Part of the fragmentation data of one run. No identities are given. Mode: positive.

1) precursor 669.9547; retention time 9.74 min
++++ (50-100%) | 133.0870 177.1123 166.0903 144.0771
+++ (15-50%) | 377.2156 333.1841 188.1016 221.1394 289.1642 210.1156 427.3086 157.0862 243.1257 117.0910
++ (4-15%) | 515.3432 178.1162 254.1379 131.0693

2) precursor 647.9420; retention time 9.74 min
++++ (50-100%) | 177.1119 133.0882 166.0901 144.0779
+++ (15-50%) | 333.1877 377.2150 221.1423 289.1609 421.2387 188.1026 210.1183 155.0985 413.2877 457.3063 334.1939 499.3481 168.1084
++ (4-15%) | 322.2390 455.3210 507.2886 124.0773 463.2566

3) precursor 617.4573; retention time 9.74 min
++++ (50-100%) | 617.4584
+ (0-4%) | 615.4571 614.4596

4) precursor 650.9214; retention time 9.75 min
++++ (50-100%) | 650.9210
++ (4-15%) | 333.1840 177.1132
+ (0-4%) | 648.4673 377.2095 166.0906 133.0865 188.1016 144.0757 221.1393 647.4651 378.2100 471.3297 421.2418 134.0884 501.3298 463.2512 499.3549 455.3220 283.2616 457.3086

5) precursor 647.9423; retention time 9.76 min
++++ (50-100%) | 133.0857 177.1131 144.0772 333.1872
+++ (15-50%) | 221.1383 377.2164 166.0916 188.1040 265.1623 419.2252 421.2350 210.1143 158.0939 645.4177 375.1956 441.3173 645.4619 501.3501 413.2888 155.0964 429.2786
++ (4-15%) | 465.2627 613.3250 289.1671 646.4007 102.0682 117.0926

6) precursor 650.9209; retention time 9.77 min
++++ (50-100%) | 650.9209
++ (4-15%) | 647.4689 648.4691 133.0868 166.0889 177.1117 144.0765 188.1002
+ (0-4%) | 377.2135 161.1161 283.2614 333.1852 210.1168

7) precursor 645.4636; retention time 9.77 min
++++ (50-100%) | 177.1111 144.0773 133.0864 377.2192
+++ (15-50%) | 166.0867 124.0804 232.1234 221.1394 333.1935 289.1564 188.1046 421.2349 642.4033 419.2275 643.4077

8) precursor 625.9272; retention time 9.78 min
++++ (50-100%) | 133.0878 144.0775 177.1120 377.2127 333.1867
+++ (15-50%) | 221.1386 166.0877 283.2596 289.1601 188.1018 421.2464 463.2493 178.1177 441.3232 507.2732 551.2996 485.3475 122.0650 419.2153
++ (4-15%) | 210.1110 278.2167 375.1981 435.2092

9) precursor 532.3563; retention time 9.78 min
++++ (50-100%) | 532.3543
++ (4-15%) | 333.1859 377.2113 529.3778 375.1913
+ (0-4%) | 117.0904 419.2182

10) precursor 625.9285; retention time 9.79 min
++++ (50-100%) | 283.2615 133.0869 177.1116 144.0770
+++ (15-50%) | 166.0905 333.1851 377.2132 188.1048 210.1164 289.1664 284.2663 221.1386
++ (4-15%) | 421.2429 102.0662 613.3340 178.1142 199.1274 222.1411 254.1427 89.0617 501.3315

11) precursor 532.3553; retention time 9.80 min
++++ (50-100%) | 532.3564
++ (4-15%) | 333.1847 377.2171 399.2754 294.2112
+ (0-4%) | 393.2053

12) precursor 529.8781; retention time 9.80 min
++++ (50-100%) | 377.2155 333.1888 419.2224 133.0865 289.1666 334.1893 117.0924 215.1298

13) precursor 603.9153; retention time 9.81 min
++++ (50-100%) | 133.0872 144.0768 177.1122
+++ (15-50%) | 377.2131 166.0901 221.1409 333.1841 188.1012 441.3306 421.2378 210.1161 102.0664 471.3247 441.3138 463.2423
++ (4-15%) | 265.1721 289.1566 375.1991 419.2319 134.0900 168.1127 155.0992 485.3565

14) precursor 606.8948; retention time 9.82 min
++++ (50-100%) | 606.8943
+++ (15-50%) | 604.4429 603.4406
++ (4-15%) | 144.0753 377.2115 177.1130 133.0877 283.2582 166.0898 333.1904
+ (0-4%) | 221.1380 378.2163 331.1757 188.1024 507.2826 289.1580

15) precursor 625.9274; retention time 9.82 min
++++ (50-100%) | 283.2621
+++ (15-50%) | 284.2669 144.0766
++ (4-15%) | 166.0883 133.0869 333.1876 377.2161 188.1033 419.2292 177.1126 285.2725 157.0985 378.2251 311.2940 613.3297

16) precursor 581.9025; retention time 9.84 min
++++ (50-100%) | 283.2635 311.2972 133.0878
+++ (15-50%) | 199.1342 284.2650 144.0762 177.1130 333.1861 421.2433 221.1407 377.2159 289.1643
++ (4-15%) | 166.0905 312.2954 375.1947 569.3076 146.0941 265.1603 525.2845 413.2791 200.1349 124.0822 443.2961 481.2709 399.2711 457.3037

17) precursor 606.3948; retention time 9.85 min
++++ (50-100%) | 603.4431 604.4445 606.3929
++ (4-15%) | 562.3711 377.2081 177.1142
+ (0-4%) | 188.1084

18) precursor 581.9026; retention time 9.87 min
++++ (50-100%) | 311.2929 283.2612 199.1335 133.0873
+++ (15-50%) | 177.1127 166.0905 284.2692 312.2978 144.0758 333.1865
++ (4-15%) | 377.2126 188.1039 441.3129 507.2786 471.3166 421.2318 178.1157 131.0712 569.3096 117.0930

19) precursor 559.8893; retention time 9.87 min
++++ (50-100%) | 133.0865 177.1137
+++ (15-50%) | 144.0777 377.2117 221.1394 166.0904 188.1041 333.1863 557.4023 421.2384 289.1635
++ (4-15%) | 481.2618 419.2221 117.0922 155.1016 334.1948 485.3473 210.1130

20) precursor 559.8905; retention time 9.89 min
++++ (50-100%) | 133.0867 177.1119 144.0761
+++ (15-50%) | 166.0906 188.1033 221.1368 333.1888 102.0705 525.2783 377.2148 443.2804 331.1755 551.3008 178.1194 441.3132 124.0812 523.2717 501.3495

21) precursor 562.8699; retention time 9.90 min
++++ (50-100%) | 562.8691 560.4185
+++ (15-50%) | 559.4167
++ (4-15%) | 177.1158 144.0768 188.1017 133.0875 134.0917
+ (0-4%) | 333.1890 377.2144 289.1659

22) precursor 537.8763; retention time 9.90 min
++++ (50-100%) | 177.1144 133.0870 377.2154 144.0772
+++ (15-50%) | 283.2631 166.0909 188.1013 525.2785 221.1396 333.1840 421.2399 471.3251 265.1651 526.2872
++ (4-15%) | 102.0701 146.0914 441.3123 289.1670 443.2977 427.3064 457.3247 199.0964 284.2698 178.1224

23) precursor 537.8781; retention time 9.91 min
++++ (50-100%) | 177.1130 133.0870 377.2144 144.0777
+++ (15-50%) | 221.1381 166.0900 283.2627 333.1913 188.1021 375.1988 421.2424 525.2883 463.2546 289.1616 261.1293 243.1250 485.3459
++ (4-15%) | 427.3033 457.3222 413.2810 499.3533 378.2169 124.0815 155.1025 482.2655

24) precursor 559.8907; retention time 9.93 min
++++ (50-100%) | 177.1107 144.0758 377.2199

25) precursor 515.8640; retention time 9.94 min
++++ (50-100%) | 177.1127 133.0871
+++ (15-50%) | 333.1872 144.0785 377.2156 513.3729 166.0871 421.2405 221.1376 331.1784 117.0916 131.0746 102.0682 457.3169 437.2426 175.1001
++ (4-15%) | 441.3179 188.1006 334.1886 422.2501 124.0799 419.2296

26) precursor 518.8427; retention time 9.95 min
++++ (50-100%) | 518.8417 516.3943
+++ (15-50%) | 441.3529 515.3958
++ (4-15%) | 144.0777 177.1130 377.2151 166.0875 442.3666 133.0874 188.1013 221.1399 429.2807

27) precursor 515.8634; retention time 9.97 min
++++ (50-100%) | 133.0867 177.1142 144.0757 166.0885
+++ (15-50%) | 377.2142 421.2408 333.1915 221.1418

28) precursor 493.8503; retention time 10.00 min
++++ (50-100%) | 133.0877 144.0764
+++ (15-50%) | 377.2148 177.1147 166.0926 117.0883

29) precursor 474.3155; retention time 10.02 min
++++ (50-100%) | 474.3146
+++ (15-50%) | 471.3658 472.3638
++ (4-15%) | 144.0788 377.2085 177.1153 353.3421 354.3417 419.2256 133.0870 471.8073 333.1832

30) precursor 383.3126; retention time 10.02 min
++++ (50-100%) | 383.3126
++ (4-15%) | 368.3840
+ (0-4%) | 338.3743

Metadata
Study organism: Homo sapiens
Acquired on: maXis
Preparation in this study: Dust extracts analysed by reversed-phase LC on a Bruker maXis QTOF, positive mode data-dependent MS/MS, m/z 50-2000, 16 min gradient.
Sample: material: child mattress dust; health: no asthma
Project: Mattress Dust
MassIVE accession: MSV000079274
